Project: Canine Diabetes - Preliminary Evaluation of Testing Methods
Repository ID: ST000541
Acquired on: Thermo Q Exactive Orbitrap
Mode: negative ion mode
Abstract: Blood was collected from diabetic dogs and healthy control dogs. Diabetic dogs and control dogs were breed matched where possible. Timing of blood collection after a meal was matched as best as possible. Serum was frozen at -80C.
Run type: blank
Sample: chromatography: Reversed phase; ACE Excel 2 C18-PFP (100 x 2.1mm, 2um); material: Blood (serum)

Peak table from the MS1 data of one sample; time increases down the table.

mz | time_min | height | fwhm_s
126.031 | 0.05 | 3.0e5 | 1
128.010 | 0.05 | 2.9e5 | 1
122.047 | 0.05 | 2.6e5 | 1
119.025 | 0.05 | 2.2e5 | 1
148.027 | 0.05 | 1.6e5 | 1
124.015 | 0.05 | 1.4e5 | 1
134.036 | 0.05 | 3.0e5 | 1
134.047 | 0.05 | 2.8e5 | 1
120.057 | 0.05 | 2.8e5 | 1
203.937 | 0.05 | 2.6e5 | 1
133.052 | 0.05 | 2.4e5 | 1
94.004 | 0.05 | 2.3e5 | 1
148.052 | 0.05 | 2.3e5 | 1
163.063 | 0.05 | 2.3e5 | 1
83.036 | 0.05 | 2.2e5 | 1
132.057 | 0.05 | 2.1e5 | 1
188.033 | 0.05 | 1.8e5 | 1
159.068 | 0.05 | 1.6e5 | 1
126.936 | 0.05 | 1.6e5 | 1
171.068 | 0.05 | 1.4e5 | 1
187.038 | 0.05 | 1.2e5 | 1
104.025 | 0.05 | 1.2e5 | 2
179.057 | 0.05 | 1.2e5 | 1
150.067 | 0.05 | 1.1e5 | 1
186.079 | 0.05 | 1.1e5 | 1
96.020 | 0.05 | 1.1e5 | 2
137.047 | 0.05 | 1.0e5 | 1
203.032 | 0.05 | 9.5e4 | 1
176.021 | 0.05 | 9.4e4 | 2
212.044 | 0.05 | 8.9e4 | 1
194.030 | 0.05 | 8.9e4 | 1
198.053 | 0.05 | 8.6e4 | 1
134.072 | 0.05 | 8.6e4 | 1
179.019 | 0.05 | 8.5e4 | 1
225.063 | 0.05 | 7.6e4 | 1
110.047 | 0.05 | 7.3e4 | 1
148.063 | 0.05 | 7.3e4 | 1
162.067 | 0.05 | 5.5e4 | 1
241.058 | 0.05 | 5.3e4 | 1
227.044 | 0.05 | 5.0e4 | 1
126.905 | 0.05 | 4.8e4 | 2
177.042 | 0.05 | 4.7e4 | 1
212.033 | 0.05 | 4.7e4 | 1
830.591 | 0.06 | 2.6e5 | 1
149.995 | 0.06 | 2.4e5 | 1
82.041 | 0.06 | 1.4e5 | 1
84.951 | 0.06 | 1.4e5 | 1
123.056 | 0.06 | 1.0e5 | 1
145.942 | 0.06 | 7.8e4 | 1
162.982 | 0.06 | 7.6e4 | 1
91.030 | 0.06 | 6.8e4 | 2
168.990 | 0.06 | 3.2e4 | 1
109.986 | 0.06 | 2.9e5 | 1
118.927 | 0.06 | 2.7e5 | 1
134.895 | 0.06 | 2.6e5 | 1
99.926 | 0.06 | 2.3e5 | 1
194.924 | 0.06 | 2.1e5 | 1
216.854 | 0.06 | 1.9e5 | 1
148.919 | 0.06 | 1.8e5 | 1
129.976 | 0.06 | 1.6e5 | 1
328.904 | 0.06 | 1.6e5 | 1
260.916 | 0.06 | 1.6e5 | 1
252.904 | 0.06 | 1.2e5 | 1
102.933 | 0.06 | 8.6e4 | 1
262.911 | 0.06 | 7.3e4 | 1
310.863 | 0.06 | 5.8e4 | 1
104.929 | 0.06 | 5.7e4 | 1
90.933 | 0.06 | 4.1e4 | 1
102.949 | 0.07 | 2.8e5 | 1
136.863 | 0.07 | 2.2e5 | 1
310.931 | 0.07 | 2.1e5 | 1
240.911 | 0.07 | 2.1e5 | 1
128.960 | 0.07 | 2.0e5 | 1
308.864 | 0.07 | 1.9e5 | 1
143.924 | 0.07 | 1.7e5 | 1
121.030 | 0.07 | 1.7e5 | 1
320.888 | 0.07 | 1.4e5 | 1
140.986 | 0.07 | 1.4e5 | 3
177.900 | 0.07 | 1.2e5 | 1
139.897 | 0.07 | 1.2e5 | 1
150.983 | 0.07 | 1.2e5 | 1
378.918 | 0.07 | 1.2e5 | 1
137.024 | 0.07 | 1.1e5 | 1
113.981 | 0.07 | 1.1e5 | 2
154.974 | 0.07 | 1.0e5 | 1
255.916 | 0.07 | 9.4e4 | 1
133.910 | 0.07 | 8.6e4 | 1
207.931 | 0.07 | 7.8e4 | 1
140.939 | 0.07 | 7.3e4 | 2
299.919 | 0.07 | 6.8e4 | 2
185.933 | 0.07 | 6.7e4 | 1
186.932 | 0.07 | 6.5e4 | 1
264.934 | 0.07 | 6.1e4 | 1
257.918 | 0.07 | 5.6e4 | 1
472.834 | 0.07 | 5.4e4 | 1
99.949 | 0.07 | 4.9e4 | 1
256.921 | 0.07 | 4.8e4 | 1
388.875 | 0.07 | 4.4e4 | 1
111.020 | 0.07 | 3.1e5 | 1
152.047 | 0.07 | 2.3e5 | 1
123.020 | 0.07 | 2.1e5 | 2
140.047 | 0.07 | 2.1e5 | 1
164.957 | 0.07 | 2.0e5 | 2
231.932 | 0.07 | 1.9e5 | 3
137.036 | 0.07 | 1.8e5 | 1
164.047 | 0.07 | 1.5e5 | 1
95.025 | 0.07 | 1.5e5 | 2
121.041 | 0.07 | 1.5e5 | 1
119.025 | 0.07 | 1.4e5 | 1
127.051 | 0.07 | 1.4e5 | 1
184.929 | 0.07 | 1.1e5 | 2
97.040 | 0.07 | 1.0e5 | 2
128.035 | 0.07 | 5.3e4 | 28
196.894 | 0.07 | 4.1e4 | 1
84.009 | 0.07 | 2.7e5 | 2
112.004 | 0.07 | 1.9e5 | 6
114.020 | 0.07 | 1.8e5 | 16
98.025 | 0.07 | 1.4e5 | 1
99.020 | 0.07 | 1.3e5 | 7
75.008 | 0.07 | 1.2e5 | 33
102.020 | 0.07 | 1.1e5 | 6
155.992 | 0.07 | 1.0e5 | 2
157.025 | 0.07 | 9.4e4 | 2
139.015 | 0.07 | 8.0e4 | 1
86.024 | 0.07 | 6.8e4 | 1
231.919 | 0.07 | 4.0e4 | 1
199.981 | 0.08 | 1.0e5 | 2
344.880 | 0.08 | 9.2e4 | 5
171.911 | 0.08 | 7.9e4 | 3
229.916 | 0.08 | 7.7e4 | 4
234.902 | 0.08 | 4.4e4 | 2
231.895 | 0.08 | 3.8e4 | 31
72.009 | 0.08 | 3.3e4 | 3
185.913 | 0.08 | 1.3e5 | 3
227.900 | 0.08 | 5.5e4 | 12
216.939 | 0.08 | 4.0e4 | 4
180.881 | 0.09 | 5.0e4 | 16
158.847 | 0.10 | 4.0e4 | 10
178.884 | 0.11 | 1.6e5 | 29
82.971 | 0.11 | 7.4e4 | 20
148.944 | 0.11 | 6.3e4 | 25
137.981 | 0.11 | 4.0e4 | 13
124.004 | 0.11 | 3.4e4 | 7
115.991 | 0.11 | 4.0e4 | 8
156.895 | 0.11 | 3.7e4 | 8
80.974 | 0.12 | 1.4e5 | 17
211.981 | 0.12 | 4.9e4 | 18
154.898 | 0.12 | 4.2e4 | 7
195.811 | 0.13 | 1.2e5 | 7
100.988 | 0.13 | 6.8e4 | 3
205.840 | 0.13 | 4.6e4 | 6
201.015 | 0.13 | 3.9e4 | 11
231.955 | 0.13 | 5.0e4 | 20
197.808 | 0.14 | 1.6e5 | 6
257.819 | 0.14 | 7.9e4 | 18
199.805 | 0.14 | 7.6e4 | 5
255.822 | 0.14 | 7.5e4 | 18
103.015 | 0.14 | 1.7e5 | 33
115.999 | 0.14 | 7.5e4 | 13
149.009 | 0.14 | 5.5e4 | 14
88.901 | 0.14 | 4.7e4 | 3
93.007 | 0.14 | 4.2e4 | 4
207.837 | 0.14 | 3.6e4 | 6
97.004 | 0.15 | 5.7e4 | 14
88.899 | 0.15 | 7.3e4 | 4
189.999 | 0.16 | 4.8e4 | 30
182.988 | 0.16 | 3.3e4 | 7
89.075 | 0.16 | 9.1e4 | 3
127.999 | 0.17 | 4.6e4 | 14
138.031 | 0.18 | 1.2e5 | 12
132.970 | 0.18 | 3.6e4 | 13
100.988 | 0.19 | 8.3e4 | 7
101.975 | 0.19 | 4.3e4 | 21
186.002 | 0.19 | 3.6e4 | 20
115.015 | 0.21 | 5.0e4 | 35
92.007 | 0.21 | 1.2e5 | 11
112.999 | 0.23 | 2.3e5 | 32
153.947 | 0.23 | 4.5e4 | 17
89.075 | 0.24 | 9.7e4 | 2
88.901 | 0.24 | 5.6e4 | 2
92.025 | 0.24 | 2.7e5 | 2
92.007 | 0.24 | 1.3e5 | 11
88.899 | 0.24 | 8.1e4 | 2
89.011 | 0.25 | 1.1e5 | 2
88.965 | 0.27 | 1.6e5 | 5
148.955 | 0.27 | 9.5e4 | 33
89.010 | 0.27 | 1.7e5 | 11
208.947 | 0.28 | 4.6e4 | 30
155.944 | 0.28 | 3.1e4 | 15
100.988 | 0.30 | 9.0e4 | 1
88.966 | 0.31 | 1.6e5 | 5
92.025 | 0.32 | 1.6e5 | 1
127.015 | 0.32 | 6.8e4 | 34
100.988 | 0.32 | 7.1e4 | 1
88.899 | 0.33 | 9.4e4 | 2
89.077 | 0.34 | 4.1e4 | 2
96.960 | 0.36 | 8.9e4 | 33
100.988 | 0.36 | 8.4e4 | 2
424.920 | 0.39 | 5.0e4 | 29
89.077 | 0.39 | 5.0e4 | 3
88.899 | 0.40 | 6.9e4 | 1
176.936 | 0.41 | 7.5e4 | 33
89.075 | 0.41 | 6.5e4 | 3
101.024 | 0.42 | 4.2e4 | 29
221.941 | 0.43 | 7.2e4 | 33
100.988 | 0.45 | 8.6e4 | 2
118.987 | 0.45 | 5.5e4 | 29
88.965 | 0.45 | 1.7e5 | 8
89.010 | 0.46 | 1.7e5 | 16
100.988 | 0.46 | 8.6e4 | 1
196.921 | 0.47 | 8.2e4 | 32
88.899 | 0.47 | 8.3e4 | 1
89.075 | 0.47 | 6.7e4 | 2
178.983 | 0.47 | 1.8e5 | 26
198.936 | 0.48 | 1.7e5 | 33
100.988 | 0.49 | 9.1e4 | 2
92.974 | 0.49 | 5.5e4 | 31
92.007 | 0.50 | 1.4e5 | 7
87.008 | 0.51 | 2.2e5 | 33
134.994 | 0.52 | 1.7e5 | 31
100.988 | 0.52 | 1.0e5 | 6
246.970 | 0.52 | 3.8e4 | 25
133.014 | 0.53 | 1.1e5 | 30
186.965 | 0.54 | 1.6e5 | 31
117.986 | 0.54 | 1.6e5 | 32
92.007 | 0.55 | 1.3e5 | 7
222.936 | 0.55 | 1.1e5 | 32
278.980 | 0.55 | 4.7e4 | 7
89.076 | 0.55 | 8.9e4 | 1
322.898 | 0.55 | 2.2e5 | 32
232.974 | 0.55 | 1.4e5 | 28
164.836 | 0.56 | 1.9e5 | 5
199.805 | 0.56 | 1.3e5 | 3
132.995 | 0.56 | 6.6e4 | 17
260.897 | 0.56 | 3.7e4 | 2
314.919 | 0.57 | 1.2e5 | 5
158.847 | 0.57 | 4.9e4 | 3
230.937 | 0.57 | 1.2e5 | 5
266.945 | 0.57 | 5.4e4 | 5
231.978 | 0.57 | 3.5e4 | 10
238.957 | 0.57 | 3.3e4 | 4
298.917 | 0.57 | 2.9e5 | 6
195.811 | 0.57 | 2.5e5 | 3
207.837 | 0.57 | 1.2e5 | 4
205.840 | 0.57 | 1.2e5 | 4
89.076 | 0.57 | 5.9e4 | 1
125.873 | 0.57 | 4.8e4 | 3
209.834 | 0.57 | 4.2e4 | 2
218.969 | 0.57 | 3.6e4 | 3
201.802 | 0.57 | 3.3e4 | 2
196.943 | 0.58 | 4.8e4 | 5
152.959 | 0.58 | 3.3e4 | 18
204.980 | 0.58 | 1.0e5 | 25
179.981 | 0.58 | 7.9e4 | 6
254.940 | 0.59 | 6.9e4 | 4
190.941 | 0.59 | 4.7e4 | 4
226.944 | 0.59 | 4.6e4 | 5
210.950 | 0.59 | 3.4e4 | 4
204.957 | 0.59 | 2.1e5 | 5
219.949 | 0.59 | 5.7e4 | 3
166.933 | 0.59 | 5.4e4 | 5
203.983 | 0.60 | 3.9e4 | 7
330.892 | 0.60 | 3.2e4 | 2
225.002 | 0.60 | 3.2e4 | 2
376.888 | 0.60 | 1.1e5 | 3
332.900 | 0.60 | 9.9e4 | 3
420.879 | 0.60 | 8.3e4 | 2
144.945 | 0.60 | 6.6e4 | 3
93.008 | 0.60 | 6.3e4 | 30
352.931 | 0.60 | 5.5e4 | 3
226.927 | 0.60 | 5.2e4 | 3
286.920 | 0.60 | 4.9e4 | 1
118.966 | 0.60 | 4.3e4 | 4
194.990 | 0.60 | 4.2e4 | 4
210.914 | 0.60 | 3.4e4 | 3
290.948 | 0.60 | 2.2e5 | 3
302.898 | 0.60 | 2.1e5 | 2
280.941 | 0.60 | 1.6e5 | 3
208.917 | 0.60 | 1.2e5 | 3
434.869 | 0.60 | 1.2e5 | 2
346.888 | 0.60 | 1.2e5 | 2
288.936 | 0.60 | 1.1e5 | 2
240.897 | 0.60 | 9.1e4 | 2
136.932 | 0.60 | 9.0e4 | 3
524.863 | 0.60 | 8.5e4 | 2
252.946 | 0.60 | 6.5e4 | 3
390.878 | 0.60 | 6.4e4 | 2
294.885 | 0.60 | 6.3e4 | 2
130.984 | 0.60 | 5.6e4 | 3
196.907 | 0.60 | 5.3e4 | 3
148.949 | 0.60 | 4.9e4 | 2
252.907 | 0.60 | 4.6e4 | 3
450.841 | 0.60 | 3.9e4 | 3
198.904 | 0.60 | 3.6e4 | 2
318.871 | 0.60 | 3.6e4 | 6
180.982 | 0.60 | 3.5e4 | 4
130.956 | 0.60 | 3.3e4 | 4
150.963 | 0.61 | 1.2e5 | 27
88.899 | 0.61 | 8.7e4 | 2
154.933 | 0.61 | 5.4e4 | 3
152.917 | 0.61 | 3.3e4 | 2
244.892 | 0.61 | 3.3e4 | 3
134.865 | 0.61 | 2.2e5 | 3
372.901 | 0.61 | 1.5e5 | 2
180.862 | 0.61 | 1.2e5 | 1
89.075 | 0.61 | 1.2e5 | 2
136.872 | 0.61 | 1.2e5 | 1
134.875 | 0.61 | 1.1e5 | 1
270.929 | 0.61 | 9.5e4 | 5
182.860 | 0.61 | 8.4e4 | 1
370.885 | 0.61 | 8.3e4 | 2
230.899 | 0.61 | 5.1e4 | 2
138.870 | 0.61 | 4.3e4 | 1
350.890 | 0.61 | 3.7e4 | 3
130.966 | 0.61 | 3.3e4 | 3
348.929 | 0.61 | 3.2e4 | 2
132.868 | 0.62 | 2.6e5 | 3
284.918 | 0.62 | 2.1e5 | 2
440.887 | 0.62 | 2.0e5 | 1
530.881 | 0.62 | 1.7e5 | 1
286.934 | 0.62 | 1.3e5 | 1
352.905 | 0.62 | 1.3e5 | 1
330.924 | 0.62 | 1.2e5 | 2
232.915 | 0.62 | 1.0e5 | 1
148.944 | 0.62 | 1.0e5 | 1
328.908 | 0.62 | 9.6e4 | 3
136.863 | 0.62 | 9.4e4 | 2
338.916 | 0.62 | 8.7e4 | 1
426.896 | 0.62 | 8.5e4 | 1
396.895 | 0.62 | 7.6e4 | 1
300.902 | 0.62 | 6.8e4 | 1
138.965 | 0.62 | 6.6e4 | 1
198.923 | 0.62 | 4.6e4 | 2
186.002 | 0.62 | 3.8e4 | 1
122.988 | 0.62 | 3.4e4 | 1
234.912 | 0.62 | 3.4e4 | 1
128.980 | 0.62 | 2.7e5 | 2
146.947 | 0.62 | 2.4e5 | 1
226.966 | 0.62 | 1.9e5 | 2
123.902 | 0.62 | 1.5e5 | 1
236.916 | 0.62 | 1.3e5 | 1
340.936 | 0.62 | 1.3e5 | 1
164.957 | 0.62 | 1.2e5 | 1
294.953 | 0.62 | 1.2e5 | 2
172.970 | 0.62 | 1.0e5 | 1
125.900 | 0.62 | 1.0e5 | 1
374.887 | 0.62 | 9.0e4 | 1
222.947 | 0.62 | 8.6e4 | 34
184.970 | 0.62 | 8.1e4 | 2
358.947 | 0.62 | 8.1e4 | 1
368.890 | 0.62 | 7.9e4 | 1
642.857 | 0.62 | 6.4e4 | 1
280.906 | 0.62 | 6.1e4 | 1
238.913 | 0.62 | 5.4e4 | 1
474.895 | 0.62 | 5.2e4 | 1
230.975 | 0.62 | 4.9e4 | 1
576.863 | 0.62 | 4.8e4 | 1
430.929 | 0.62 | 4.1e4 | 1
292.938 | 0.62 | 4.1e4 | 1
360.926 | 0.62 | 4.0e4 | 1
574.846 | 0.62 | 3.9e4 | 1
512.879 | 0.62 | 1.4e5 | 1
362.941 | 0.62 | 1.3e5 | 2
211.981 | 0.62 | 6.1e4 | 3
199.981 | 0.62 | 6.1e4 | 2
326.903 | 0.62 | 5.8e4 | 1
356.906 | 0.62 | 5.6e4 | 2
129.976 | 0.62 | 4.9e4 | 2
206.952 | 0.62 | 4.8e4 | 2
167.991 | 0.62 | 4.8e4 | 1
254.926 | 0.62 | 4.6e4 | 1
232.944 | 0.62 | 4.5e4 | 1
470.926 | 0.62 | 4.4e4 | 1
286.958 | 0.62 | 4.4e4 | 1
362.920 | 0.62 | 3.2e4 | 2
582.886 | 0.63 | 2.5e5 | 2
116.934 | 0.63 | 1.9e5 | 1
786.843 | 0.63 | 1.5e5 | 1
394.891 | 0.63 | 9.7e4 | 1
716.844 | 0.63 | 7.7e4 | 1
852.812 | 0.63 | 7.2e4 | 1
651.870 | 0.63 | 6.3e4 | 1
354.945 | 0.63 | 6.2e4 | 1
402.885 | 0.63 | 5.4e4 | 2
482.885 | 0.63 | 4.4e4 | 1
372.891 | 0.63 | 4.0e4 | 1
250.942 | 0.63 | 3.9e4 | 2
751.828 | 0.63 | 3.3e4 | 2
718.853 | 0.63 | 1.4e5 | 3
244.929 | 0.63 | 7.6e4 | 2
203.869 | 0.63 | 6.6e4 | 1
205.867 | 0.63 | 6.1e4 | 1
694.877 | 0.63 | 4.9e4 | 1
752.836 | 0.63 | 4.8e4 | 1
326.950 | 0.63 | 3.6e4 | 1
566.903 | 0.63 | 3.2e4 | 1
652.854 | 0.63 | 2.6e5 | 2
788.832 | 0.63 | 2.4e5 | 2
446.875 | 0.63 | 2.2e5 | 2
823.841 | 0.63 | 1.6e5 | 2
